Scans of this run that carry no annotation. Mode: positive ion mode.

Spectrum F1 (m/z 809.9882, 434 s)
- 125.000   2
- 184.073   100
- 185.076   2
- 626.520   6
- 750.507   6
- 786.591   3
- 787.595   8
- 788.599   7
- 789.602   3

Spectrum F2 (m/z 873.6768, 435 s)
- 184.073   13
- 185.077   3
- 812.603   4
- 814.620   18
- 815.622   100

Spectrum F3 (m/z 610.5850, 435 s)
- 59.063   23
- 264.266   2
- 264.288   1
- 311.258   1
- 312.259   2
- 313.269   1
- 336.259   1
- 337.272   1
- 338.278   3
- 339.276   2
- 339.294   1
- 355.070   1
- 516.506   1
- 534.524   5
- 552.531   1
- 552.544   1
- 575.490   14
- 593.496   3
- 610.585   100

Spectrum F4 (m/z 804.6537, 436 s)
- 184.074   13
- 746.601   100
- 804.647   15

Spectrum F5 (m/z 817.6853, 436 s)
- 184.074   27
- 758.513   6
- 759.558   4
- 759.633   100

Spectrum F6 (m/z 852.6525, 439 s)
- 184.073   12
- 794.602   100
- 852.651   20

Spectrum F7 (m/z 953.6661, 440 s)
- 184.073   14
- 759.632   100
- 953.665   22

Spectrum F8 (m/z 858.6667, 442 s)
- 184.073   13
- 675.524   4
- 799.515   4
- 800.613   100
- 858.670   27

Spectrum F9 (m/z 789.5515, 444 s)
- 86.098   3
- 125.001   7
- 184.073   100
- 185.076   39
- 524.369   2
- 525.373   3
- 787.081   13

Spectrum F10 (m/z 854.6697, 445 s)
- 184.073   13
- 796.617   100
- 854.668   15

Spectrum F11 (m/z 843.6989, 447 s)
- 184.074   21
- 785.579   5
- 785.649   100
- 843.696   12

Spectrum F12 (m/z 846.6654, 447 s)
- 184.074   12
- 788.610   100
- 846.660   15

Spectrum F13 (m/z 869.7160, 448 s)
- 184.073   21
- 810.593   4
- 811.562   2
- 811.660   100

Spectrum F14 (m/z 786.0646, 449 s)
- 125.000   3
- 184.073   100
- 767.641   3

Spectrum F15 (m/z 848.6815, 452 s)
- 184.074   28
- 185.077   3
- 789.614   13
- 790.618   100

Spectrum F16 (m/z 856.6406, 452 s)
- 184.074   14
- 796.633   1
- 797.621   1
- 798.624   25
- 856.638   100

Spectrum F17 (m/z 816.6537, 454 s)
- 184.074   79
- 185.077   17
- 186.079   6
- 675.585   3
- 758.567   100

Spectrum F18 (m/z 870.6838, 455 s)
- 184.074   11
- 811.568   2
- 812.615   100

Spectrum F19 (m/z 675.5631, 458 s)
- 59.064   30
- 184.072   2
- 430.368   1
- 675.560   100

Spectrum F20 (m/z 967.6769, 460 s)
- 184.072   18
- 773.650   100
- 799.655   2
- 967.681   17

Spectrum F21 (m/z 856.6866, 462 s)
- 184.073   20
- 798.629   100

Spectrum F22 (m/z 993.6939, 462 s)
- 184.072   12
- 799.660   100
- 993.688   26

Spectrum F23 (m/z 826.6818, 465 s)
- 184.072   100
- 185.076   12
- 186.075   7
- 264.271   7
- 282.279   3
- 616.601   4
- 628.604   17
- 630.614   6
- 646.614   28
- 685.558   4
- 767.540   8
- 768.581   32
- 783.508   4
- 783.543   3
- 808.660   78

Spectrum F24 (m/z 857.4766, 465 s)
- 184.073   16
- 195.035   12
- 798.614   3
- 799.658   100
- 857.476   22

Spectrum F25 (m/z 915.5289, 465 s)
- 59.062   4
- 195.035   12
- 253.088   30
- 721.505   100
- 857.467   6
- 857.503   2
- 857.589   2
- 857.633   10
- 857.687   2
- 915.525   7

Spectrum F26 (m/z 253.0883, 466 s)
- 59.064   42
- 88.937   2
- 114.953   3
- 116.969   65
- 134.979   6
- 152.989   2
- 195.037   100
- 253.091   10

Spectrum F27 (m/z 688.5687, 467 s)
- 81.072   11
- 133.086   3
- 171.097   3
- 245.138   17
- 313.270   29
- 340.273   12
- 340.284   29
- 341.302   50
- 388.294   13
- 481.390   44
- 495.400   78
- 495.418   15
- 511.402   5
- 537.450   5
- 653.525   25
- 653.567   62
- 671.534   34
- 671.572   23
- 688.579   100

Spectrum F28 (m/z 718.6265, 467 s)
- 100.114   31
- 184.077   52
- 313.280   8
- 319.190   27
- 320.200   37
- 577.521   63
- 718.635   100

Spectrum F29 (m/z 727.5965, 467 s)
- 59.063   19
- 184.069   4
- 586.528   6
- 669.508   1
- 686.430   17
- 727.597   100

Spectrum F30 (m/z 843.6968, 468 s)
- 184.073   22
- 185.077   3
- 784.580   7
- 785.583   100
- 785.654   28

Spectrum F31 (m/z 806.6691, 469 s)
- 184.073   16
- 604.606   3
- 665.589   4
- 748.616   100

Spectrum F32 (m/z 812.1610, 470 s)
- 124.998   3
- 184.074   100
- 185.076   4
- 626.583   23
- 627.587   11
- 628.573   6
- 628.600   4
- 652.600   17
- 653.594   9
- 750.569   25
- 750.634   3
- 751.566   16
- 752.558   3
- 752.583   11
- 776.586   20
- 777.592   14
- 787.664   59
- 788.661   44
- 809.646   76
- 810.650   73
- 812.154   29

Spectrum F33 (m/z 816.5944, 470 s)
- 184.074   90
- 185.076   26
- 186.078   18
- 187.082   2
- 758.566   100
- 798.684   3
- 816.603   13

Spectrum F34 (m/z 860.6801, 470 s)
- 184.074   11
- 677.548   2
- 801.102   2
- 802.626   100
- 809.636   2
- 830.632   6
- 835.659   3

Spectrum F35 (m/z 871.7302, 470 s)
- 184.074   17
- 813.677   100
- 871.731   14

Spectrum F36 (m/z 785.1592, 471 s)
- 166.067   3
- 184.074   100
- 185.075   3
- 601.530   3
- 601.568   2
- 602.511   4
- 626.590   4
- 759.611   3
- 760.563   4
- 760.598   3
- 766.650   6
- 782.531   3
- 782.575   7
- 783.064   5

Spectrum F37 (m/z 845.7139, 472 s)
- 184.074   20
- 787.662   100
- 845.717   12

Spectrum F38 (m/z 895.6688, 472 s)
- 184.073   13
- 538.353   4
- 751.587   3
- 776.583   9
- 787.670   6
- 809.630   2
- 810.642   9
- 835.662   33
- 836.602   6
- 837.614   100
- 843.632   2
- 895.667   97

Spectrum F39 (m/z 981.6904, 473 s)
- 184.074   13
- 787.665   100
- 981.693   20

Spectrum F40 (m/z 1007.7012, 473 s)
- 184.073   12
- 813.681   100
- 1007.708   22

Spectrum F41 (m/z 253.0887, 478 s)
- 59.064   40
- 88.938   2
- 114.953   2
- 116.969   68
- 134.979   6
- 195.037   100
- 253.091   9

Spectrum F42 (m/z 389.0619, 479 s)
- 116.969   29
- 134.979   4
- 152.990   2
- 195.036   100
- 371.053   19
- 389.062   7

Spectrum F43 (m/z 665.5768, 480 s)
- 59.063   4
- 195.038   3
- 335.255   5
- 339.298   5
- 340.299   16
- 341.298   7
- 342.293   4
- 497.266   5
- 506.419   5
- 553.344   3
- 592.503   8
- 609.406   14
- 630.526   2
- 630.551   28
- 647.586   2
- 648.540   9
- 648.552   25
- 665.578   100

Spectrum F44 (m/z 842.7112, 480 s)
- 59.066   4
- 184.073   63
- 185.075   7
- 186.076   3
- 577.520   4
- 604.590   4
- 655.584   3
- 701.609   3
- 783.582   10
- 784.577   100

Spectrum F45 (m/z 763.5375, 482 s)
- 116.966   6
- 125.002   2
- 184.073   52
- 185.076   9
- 195.036   100
- 617.484   2
- 617.510   4

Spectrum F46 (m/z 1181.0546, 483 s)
- 313.274   28
- 339.289   23
- 551.502   73
- 569.516   5
- 577.517   71
- 586.537   24
- 595.528   13
- 612.554   100
- 1181.062   22

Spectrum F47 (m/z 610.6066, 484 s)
- 59.064   14
- 123.112   5
- 236.236   5
- 263.241   3
- 264.256   3
- 311.251   2
- 311.265   15
- 313.260   5
- 313.276   17
- 331.280   5
- 337.277   27
- 337.380   5
- 339.279   6
- 355.076   5
- 369.362   6
- 534.538   5
- 575.504   100
- 575.548   6
- 593.494   6
- 610.615   58

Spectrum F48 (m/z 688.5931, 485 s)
- 231.212   1
- 265.254   1
- 267.266   2
- 297.258   3
- 313.276   11
- 315.271   6
- 339.290   26
- 341.305   9
- 387.305   9
- 389.302   18
- 391.325   1
- 397.327   2
- 415.337   12
- 579.513   3
- 579.534   6
- 653.563   62
- 671.560   44
- 688.586   100

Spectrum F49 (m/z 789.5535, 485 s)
- 116.969   2
- 184.074   100
- 185.077   6
- 195.036   39
- 771.666   2
- 789.557   8

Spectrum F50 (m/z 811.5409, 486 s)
- 184.073   50
- 185.076   5
- 217.019   37
- 262.253   6
- 263.255   2
- 613.619   3
- 617.506   100
- 627.580   2
- 628.520   2
- 628.590   16
- 630.613   4
- 631.613   12
- 752.524   2
- 752.583   38
- 793.662   32

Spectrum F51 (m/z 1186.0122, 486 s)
- 550.623   2
- 591.489   41
- 617.507   100
- 1186.013   35

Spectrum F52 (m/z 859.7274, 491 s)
- 184.073   17
- 801.681   100
- 859.728   22

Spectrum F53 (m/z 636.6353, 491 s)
- 59.063   19
- 83.084   1
- 261.226   1
- 263.239   2
- 264.272   5
- 268.214   1
- 313.277   2
- 337.275   13
- 339.289   17
- 341.307   1
- 363.292   1
- 430.375   2
- 560.567   1
- 578.574   3
- 600.605   2
- 601.514   31
- 618.615   10
- 619.507   4
- 619.530   2
- 619.554   2
- 636.637   100

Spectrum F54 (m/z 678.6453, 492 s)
- 59.064   12
- 262.253   1
- 263.238   1
- 379.284   6
- 381.300   24
- 383.314   3
- 407.315   28
- 409.331   2
- 433.317   1
- 433.340   1
- 435.347   2
- 463.366   1
- 517.418   1
- 545.457   4
- 571.687   1
- 573.485   25
- 580.542   2
- 601.513   4
- 602.588   3
- 643.522   1
- 661.533   5
- 678.645   100

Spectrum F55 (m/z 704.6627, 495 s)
- 59.063   11
- 122.085   1
- 184.072   12
- 185.076   2
- 262.247   1
- 335.222   1
- 407.307   1
- 409.327   3
- 543.451   1
- 571.473   1
- 599.495   1
- 628.605   5
- 651.630   1
- 669.525   1
- 669.600   1
- 687.570   2
- 702.465   1
- 704.660   100

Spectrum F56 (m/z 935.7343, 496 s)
- 184.074   7
- 836.667   3
- 837.673   4
- 838.695   2
- 850.673   17
- 853.655   3
- 875.605   21
- 876.682   3
- 877.584   2
- 877.680   100
- 882.577   2
- 899.636   2
- 917.733   2
- 935.738   78

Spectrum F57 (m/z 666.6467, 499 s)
- 59.063   7
- 263.238   1
- 282.275   1
- 300.294   1
- 311.295   4
- 318.301   1
- 337.274   11
- 339.286   1
- 340.292   1
- 369.341   21
- 381.298   1
- 407.313   3
- 561.475   1
- 561.495   2
- 590.582   1
- 608.594   1
- 630.609   1
- 631.562   28
- 648.627   7
- 649.574   3
- 664.505   1
- 666.641   100

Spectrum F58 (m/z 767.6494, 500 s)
- 59.063   9
- 184.073   7
- 185.070   1
- 253.097   2
- 308.290   2
- 361.283   1
- 493.395   1
- 538.481   1
- 578.502   1
- 578.527   2
- 626.547   1
- 706.564   2
- 707.578   2
- 708.533   1
- 750.603   3
- 767.647   100

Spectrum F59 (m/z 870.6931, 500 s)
- 184.074   14
- 812.607   100
- 837.683   3
- 838.685   5
- 870.680   79

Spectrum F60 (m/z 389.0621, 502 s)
- 116.969   29
- 134.979   5
- 152.989   2
- 195.037   100
- 371.053   23
- 389.063   6

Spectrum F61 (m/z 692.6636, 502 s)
- 59.063   14
- 262.251   1
- 280.260   1
- 339.291   3
- 369.350   1
- 370.359   1
- 407.307   2
- 407.320   1
- 421.336   1
- 616.584   1
- 616.604   2
- 634.619   1
- 657.549   1
- 657.576   5
- 675.575   1
- 692.661   100

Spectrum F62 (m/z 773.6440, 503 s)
- 184.074   11
- 264.269   3
- 392.398   2
- 398.333   1
- 614.621   18
- 632.630   49
- 712.608   2
- 755.613   1
- 755.633   5
- 755.659   1
- 773.643   100

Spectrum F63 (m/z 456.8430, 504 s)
- 162.952   11
- 222.023   3
- 264.262   9
- 314.984   26
- 333.010   10
- 396.988   38
- 414.989   6
- 418.325   32
- 418.338   5
- 426.819   23
- 427.325   100
- 427.824   16
- 436.315   5
- 456.841   5

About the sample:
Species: Homo sapiens
Clinical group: bipolar disorder (type I)
Material: fasted plasma
Method: positive mode QTOF
Dataset: Metabolomics Workbench ST000664 - GNPS - Nutritional Psychiatric Illness Studies
